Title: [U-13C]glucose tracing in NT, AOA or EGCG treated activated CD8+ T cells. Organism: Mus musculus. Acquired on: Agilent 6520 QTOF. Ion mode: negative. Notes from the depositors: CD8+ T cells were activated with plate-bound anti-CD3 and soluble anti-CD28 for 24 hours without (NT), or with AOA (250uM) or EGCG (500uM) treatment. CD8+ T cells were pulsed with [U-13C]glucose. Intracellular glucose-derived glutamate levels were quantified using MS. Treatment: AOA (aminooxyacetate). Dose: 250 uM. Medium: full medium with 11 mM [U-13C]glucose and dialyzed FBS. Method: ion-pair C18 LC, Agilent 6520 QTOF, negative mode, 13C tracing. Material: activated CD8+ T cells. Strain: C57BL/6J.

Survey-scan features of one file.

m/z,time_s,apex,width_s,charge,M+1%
307.003,67,1.1e3,2,-,-
360.996,67,1.6e3,3,-,-
323.009,67,1.3e3,2,-,-
375.001,67,1.3e3,5,-,-
337.014,67,1.2e3,2,-,-
291.006,68,1.2e3,12,-,-
177.001,69,1.3e3,2,-,-
170.943,70,2.1e3,17,-,-
264.992,71,1.7e3,3,-,-
355.005,71,1.5e3,4,-,-
337.011,72,1.2e3,2,-,-
303.001,72,1.2e3,4,-,-
361.000,72,1.5e3,11,-,-
264.998,72,1.4e3,4,-,-
419.013,73,1.4e3,3,-,-
377.007,73,1.2e3,3,-,-
355.011,73,1.7e3,4,-,-
341.001,73,1.5e3,11,-,-
433.004,73,1.2e3,1,-,-
250.147,73,1.2e3,1,-,-
285.004,73,1.4e3,5,-,-
417.007,73,1.3e3,4,-,-
244.999,73,1.2e3,7,-,-
263.004,73,1.2e3,2,-,-
401.013,73,1.2e3,4,-,-
228.997,73,1.1e3,21,-,-
405.007,74,1.5e3,4,-,-
431.009,74,1.3e3,8,-,-
317.000,74,1.3e3,2,-,-
383.012,74,1.2e3,3,-,-
439.008,74,1.1e3,3,-,-
455.006,74,1.5e3,12,-,-
353.003,74,1.5e3,5,-,-
239.059,74,2.5e3,6,1,26
375.002,74,1.4e3,6,-,-
223.015,74,1.4e3,4,-,-
379.005,74,1.3e3,6,-,-
449.005,74,1.2e3,2,-,-
435.006,75,1.3e3,6,-,-
329.004,75,1.2e3,4,-,-
207.002,75,1.2e3,5,-,-
267.004,75,1.3e3,11,-,-
165.040,75,2.8e3,4,-,-
361.004,75,1.5e3,2,-,-
339.004,75,1.4e3,20,-,-
330.999,75,1.3e3,11,-,-
395.002,75,1.3e3,22,-,-
226.990,75,2.3e3,6,-,-
223.018,75,1.7e3,5,-,-
487.011,75,1.4e3,12,-,-
313.077,76,1.8e3,4,-,-
359.000,76,1.5e3,8,-,-
451.010,76,1.4e3,10,-,-
377.001,76,1.3e3,2,-,-
295.002,76,1.2e3,10,-,-
319.003,76,1.4e3,4,-,-
465.010,76,1.3e3,10,-,-
180.988,76,1.2e3,1,-,-
481.005,76,1.1e3,6,-,-
367.002,76,1.3e3,8,-,-
347.002,76,1.2e3,14,-,-
373.003,76,2.2e3,14,-,-
437.010,76,1.8e3,10,-,-
351.001,76,1.7e3,7,-,-
345.002,76,1.6e3,3,-,-
411.002,76,1.3e3,18,-,-
457.008,77,1.3e3,11,-,-
421.010,77,1.2e3,20,-,-
499.011,77,1.2e3,8,-,-
375.007,77,1.2e3,1,-,-
439.009,77,1.2e3,2,-,-
406.998,77,1.2e3,3,-,-
471.008,77,1.1e3,7,-,-
371.004,77,1.3e3,3,-,-
469.015,77,1.2e3,3,-,-
327.008,77,1.1e3,2,-,-
375.002,77,1.7e3,9,-,-
325.002,77,1.7e3,21,-,-
318.997,77,1.6e3,1,-,-
419.011,77,1.6e3,7,-,-
394.998,77,1.5e3,2,-,-
449.007,77,1.3e3,3,-,-
268.998,78,1.6e3,2,-,-
381.000,78,1.3e3,9,-,-
385.004,78,1.3e3,2,-,-
433.141,78,1.6e3,2,1,34
389.002,78,1.5e3,3,-,-
250.144,78,1.3e3,2,-,-
313.001,78,1.3e3,12,-,-
473.009,78,1.1e3,4,-,-
433.010,78,1.3e3,6,-,-
258.999,78,2.2e3,4,-,-
278.987,78,1.6e3,5,-,-
359.003,78,1.4e3,2,-,-
383.007,78,1.4e3,7,-,-
321.005,78,1.4e3,7,-,-
378.998,79,1.5e3,5,-,-
453.007,79,1.3e3,13,-,-
230.998,79,1.2e3,10,-,-
445.009,79,1.1e3,8,-,-
180.984,79,1.5e3,6,-,-
401.009,79,1.6e3,9,-,-
280.995,79,1.5e3,3,-,-
296.987,79,3.6e3,41,-,-
246.998,79,1.7e3,13,-,-
234.995,79,1.3e3,3,-,-
311.001,79,1.2e3,4,-,-
191.006,79,1.2e3,7,-,-
182.989,80,4.0e3,62,-,-
241.007,80,2.1e3,14,-,-
264.993,80,1.9e3,8,-,-
267.001,80,1.2e3,8,-,-
218.993,80,1.6e3,11,-,-
251.000,80,1.6e3,3,-,-
299.006,80,1.2e3,3,-,-
176.999,80,1.8e3,12,-,-
223.014,80,1.4e3,6,-,-
287.005,80,1.3e3,2,-,-
283.006,80,1.2e3,6,-,-
330.995,81,1.6e3,9,-,-
351.000,81,1.5e3,5,1,17
395.003,81,1.5e3,5,-,-
162.838,81,1.6e3,5,-,-
263.000,81,1.4e3,11,-,-
385.007,81,1.2e3,3,-,-
252.994,81,1.2e3,10,-,-
373.009,81,1.7e3,1,-,-
365.009,81,1.3e3,10,-,-
264.997,82,1.5e3,3,-,-
260.992,82,1.4e3,6,-,-
317.004,82,1.2e3,3,-,-
160.841,82,1.8e3,4,-,-
239.127,82,1.3e3,1,-,-
218.991,83,1.9e3,6,-,-
239.057,83,1.5e3,3,-,-
374.997,83,1.5e3,2,-,-
371.006,83,1.4e3,4,-,-
441.008,83,1.2e3,8,-,-
393.002,83,1.8e3,20,-,-
274.992,83,1.2e3,2,-,-
213.011,83,2.1e3,2,-,-
283.003,83,1.4e3,15,-,-
209.003,83,1.7e3,17,-,-
236.989,83,1.5e3,3,-,-
256.996,83,1.4e3,14,-,-
246.995,84,1.7e3,5,-,-
177.004,84,1.5e3,1,-,-
437.011,84,1.5e3,7,-,-
298.999,84,1.3e3,6,-,-
475.004,84,1.3e3,7,-,-
463.006,84,1.2e3,5,-,-
194.995,84,1.2e3,5,-,-
199.804,84,3.8e3,2,-,-
341.003,84,2.2e3,6,1,23
373.003,84,2.0e3,3,1,17
381.000,84,1.6e3,7,-,-
230.995,84,1.3e3,3,-,-
427.011,84,1.2e3,2,-,-
228.994,84,1.2e3,2,-,-
224.996,84,1.1e3,4,-,-
268.995,84,2.5e3,9,-,-
259.001,84,2.4e3,14,-,-
280.996,84,2.0e3,4,-,-
419.011,84,1.8e3,3,-,-
394.999,84,1.7e3,4,-,-
325.003,84,1.6e3,2,-,-
335.001,84,1.6e3,15,-,-
411.005,84,1.5e3,4,-,-
417.009,84,1.5e3,10,-,-
328.999,84,1.4e3,16,-,-
303.000,84,1.4e3,3,-,-
353.003,84,1.3e3,10,-,-
291.005,84,2.3e3,14,-,-
355.009,84,2.3e3,10,-,-
234.992,84,1.9e3,6,-,-
441.002,84,1.7e3,10,-,-
337.009,84,1.6e3,14,-,-
278.993,84,1.6e3,4,-,-
393.004,84,1.6e3,3,-,-
106.004,84,1.6e3,3,-,-
326.998,84,1.6e3,5,-,-
457.010,84,1.5e3,3,-,-
294.997,84,1.4e3,13,-,-
315.003,84,1.3e3,5,-,-
429.009,84,1.3e3,3,-,-
439.004,84,1.3e3,4,-,-
495.010,84,1.2e3,10,-,-
479.010,84,1.1e3,3,-,-
309.000,85,2.3e3,10,-,-
226.994,85,2.2e3,1,-,-
276.998,85,2.1e3,13,-,-
300.999,85,2.0e3,7,-,-
264.994,85,1.9e3,2,-,-
357.002,85,1.8e3,19,-,-
437.006,85,1.8e3,3,-,-
423.004,85,1.7e3,16,-,-
307.001,85,1.7e3,12,-,-
289.006,85,1.7e3,2,-,-
421.006,85,1.7e3,3,-,-
385.000,85,1.6e3,4,-,-
244.998,85,1.6e3,8,-,-
378.999,85,1.6e3,5,-,-
273.010,85,1.5e3,8,-,-
425.004,85,1.5e3,6,-,-
315.006,85,1.5e3,2,-,-
439.012,85,1.4e3,4,-,-
377.003,85,1.4e3,5,-,-
285.000,85,1.3e3,3,-,-
223.010,85,1.2e3,1,-,-
443.004,85,1.2e3,10,-,-
292.997,85,1.1e3,9,-,-
242.993,85,1.1e3,1,-,-
360.999,85,2.6e3,10,-,-
323.006,85,2.3e3,14,1,16
455.009,85,2.0e3,7,-,-
331.001,85,1.9e3,2,-,-
339.002,85,1.9e3,10,-,-
391.002,85,1.8e3,16,-,-
363.004,85,1.7e3,14,-,-
401.011,85,1.7e3,2,-,-
405.011,85,1.7e3,4,1,21
419.005,85,1.6e3,4,-,-
369.004,85,1.6e3,10,-,-
344.999,85,1.6e3,10,-,-
435.008,85,1.5e3,11,-,-
317.000,85,1.5e3,11,-,-
262.997,85,1.5e3,8,-,-
321.005,85,1.5e3,7,-,-
415.011,85,1.5e3,4,1,22
487.008,85,1.5e3,4,-,-
469.011,85,1.5e3,16,-,-
389.004,85,1.4e3,14,-,-
451.007,85,1.4e3,2,-,-
313.004,85,1.4e3,2,-,-
397.008,85,1.4e3,4,-,-
287.002,85,1.4e3,4,-,-
289.005,85,1.4e3,15,-,-
385.008,85,1.3e3,3,-,-
449.006,85,1.3e3,5,-,-
481.008,85,1.3e3,3,-,-
511.016,85,1.2e3,3,-,-
491.010,85,1.2e3,6,-,-
529.015,85,1.2e3,4,-,-
346.176,85,1.2e3,2,-,-
501.016,85,1.1e3,9,-,-
351.002,85,2.0e3,4,-,-
359.000,85,1.9e3,8,-,-
431.009,85,1.6e3,12,-,-
473.004,85,1.6e3,12,-,-
305.006,85,1.6e3,6,-,-
379.004,85,1.5e3,2,-,-
451.015,85,1.5e3,3,-,-
471.006,85,1.3e3,6,-,-
367.007,85,1.3e3,1,-,-
447.012,85,1.2e3,12,-,-
489.008,85,1.2e3,16,-,-
236.993,85,1.1e3,2,-,-
505.009,85,1.1e3,15,-,-
445.004,85,1.4e3,7,-,-
477.008,85,1.3e3,12,-,-
327.236,86,2.0e3,1,-,-
283.264,86,3.3e3,2,1,16
98.948,86,1.5e3,1,-,-
255.233,87,3.2e3,2,-,-
297.243,88,2.4e3,2,1,24
105.991,88,2.5e3,2,-,-
261.135,88,1.8e3,2,-,-
329.004,89,1.2e3,1,-,-
399.004,89,1.5e3,2,-,-
407.007,89,1.2e3,1,-,-
459.003,89,1.4e3,3,-,-
465.014,89,1.3e3,2,-,-
407.258,90,1.8e3,2,1,29
445.006,90,1.6e3,2,-,-
380.997,90,1.5e3,3,-,-
162.838,90,1.8e3,6,-,-
236.995,90,1.7e3,4,-,-
407.255,90,1.7e3,2,1,31
234.992,90,1.6e3,7,-,-
283.001,90,1.5e3,2,-,-
310.998,90,1.5e3,2,-,-
266.998,90,1.3e3,2,-,-
501.018,90,1.3e3,2,-,-
355.007,90,2.6e3,4,-,-
413.002,90,1.6e3,3,1,25
475.006,90,1.5e3,4,-,-
267.003,90,1.4e3,1,-,-
507.010,90,1.3e3,11,-,-
176.999,91,2.3e3,3,-,-
238.991,91,2.0e3,2,-,-
401.004,91,1.9e3,5,-,-
317.002,91,1.8e3,3,-,-
397.007,91,1.8e3,7,-,-
433.012,91,1.7e3,4,-,-
449.013,91,1.5e3,4,-,-
255.008,91,1.4e3,1,-,-
523.009,91,1.3e3,19,-,-
264.993,91,2.7e3,4,-,-
160.841,91,1.8e3,7,-,-
278.993,91,1.7e3,5,-,-
277.144,91,4.3e3,2,1,23
226.991,91,3.6e3,5,-,-
228.996,91,1.8e3,11,-,-
365.009,91,1.6e3,5,-,-
191.005,91,1.3e3,4,-,-
477.014,91,1.2e3,2,-,-
461.012,91,1.2e3,4,-,-
357.001,91,2.9e3,8,-,-
375.001,91,2.5e3,9,-,-
378.998,91,2.2e3,2,-,-
345.000,91,2.1e3,6,-,-
330.998,91,2.0e3,10,-,-
333.003,91,2.0e3,5,-,-
439.008,91,1.9e3,4,-,-
321.006,91,1.8e3,1,-,-
195.810,92,4.1e3,4,-,-
199.804,92,3.1e3,4,-,-
138.019,92,2.2e3,2,-,-
387.009,92,1.9e3,5,-,-
299.002,92,1.8e3,10,-,-
292.997,92,1.4e3,5,-,-
213.002,92,1.4e3,3,-,-
443.011,92,1.2e3,2,-,-
300.999,92,2.2e3,3,1,19
335.000,92,1.8e3,4,1,19
280.995,92,1.8e3,4,-,-
295.000,92,1.8e3,4,-,-
437.010,92,2.2e3,5,-,-
280.997,92,2.2e3,4,-,-
287.000,92,1.8e3,4,-,-
463.011,92,1.4e3,8,-,-
255.010,92,1.3e3,1,-,-
210.997,92,1.2e3,6,-,-
377.005,92,1.7e3,2,-,-
209.153,93,1.3e3,1,-,-
273.010,93,2.0e3,5,-,-
311.000,93,1.7e3,5,-,-
346.870,93,3.1e3,1,-,-
348.870,93,2.4e3,2,-,-
238.994,93,2.1e3,3,-,-
242.994,93,1.4e3,5,-,-
262.998,93,2.2e3,5,-,-
134.865,93,2.1e3,1,-,-
132.867,93,2.0e3,2,-,-
441.003,93,1.8e3,9,-,-
271.004,93,1.4e3,2,-,-
531.005,93,1.3e3,10,-,-
529.013,93,1.1e3,6,-,-
337.010,94,2.5e3,7,1,17
325.000,94,2.4e3,5,-,-
371.005,94,2.1e3,10,-,-
417.008,94,2.0e3,10,-,-
505.010,94,1.6e3,13,-,-
519.014,94,1.4e3,19,-,-
383.009,94,2.1e3,8,-,-
443.005,94,1.5e3,6,-,-
150.998,94,1.5e3,7,-,-
497.013,94,1.3e3,12,-,-
535.011,94,1.3e3,11,-,-
117.020,94,2.1e3,2,-,-
451.011,94,1.9e3,13,-,-
483.013,94,1.6e3,15,-,-
481.010,94,1.5e3,11,-,-
459.007,94,1.4e3,11,-,-
495.011,94,1.4e3,6,-,-
517.011,94,1.3e3,4,-,-
569.010,94,1.2e3,3,-,-
527.013,94,1.2e3,7,-,-
511.013,94,1.2e3,9,-,-
323.010,94,3.3e3,2,1,15
401.009,94,2.3e3,9,-,-
313.002,94,1.9e3,6,-,-
413.004,94,1.9e3,12,-,-
328.998,94,1.8e3,6,-,-
311.004,94,1.8e3,2,-,-
429.008,94,1.6e3,10,-,-
513.013,94,1.3e3,9,-,-
533.014,94,1.2e3,16,-,-
343.001,95,2.8e3,12,-,-
218.991,95,2.6e3,9,-,-
318.999,95,2.5e3,6,-,-
363.003,95,2.2e3,12,-,-
395.003,95,2.2e3,10,-,-
407.003,95,1.9e3,9,-,-
367.005,95,1.9e3,11,-,-
256.995,95,1.8e3,9,-,-
194.996,95,1.8e3,4,-,-
471.006,95,1.7e3,3,1,25
447.011,95,1.6e3,18,1,20
495.017,95,1.4e3,2,-,-
245.001,95,2.3e3,2,-,-
251.001,95,2.2e3,10,-,-
369.005,95,2.1e3,10,-,-
327.004,95,2.1e3,2,-,-
223.010,95,1.7e3,2,-,-
143.071,95,1.6e3,2,-,-
264.996,95,2.7e3,8,-,-
306.998,95,2.5e3,2,-,-
319.004,95,2.2e3,3,-,-
246.999,95,2.2e3,9,-,-
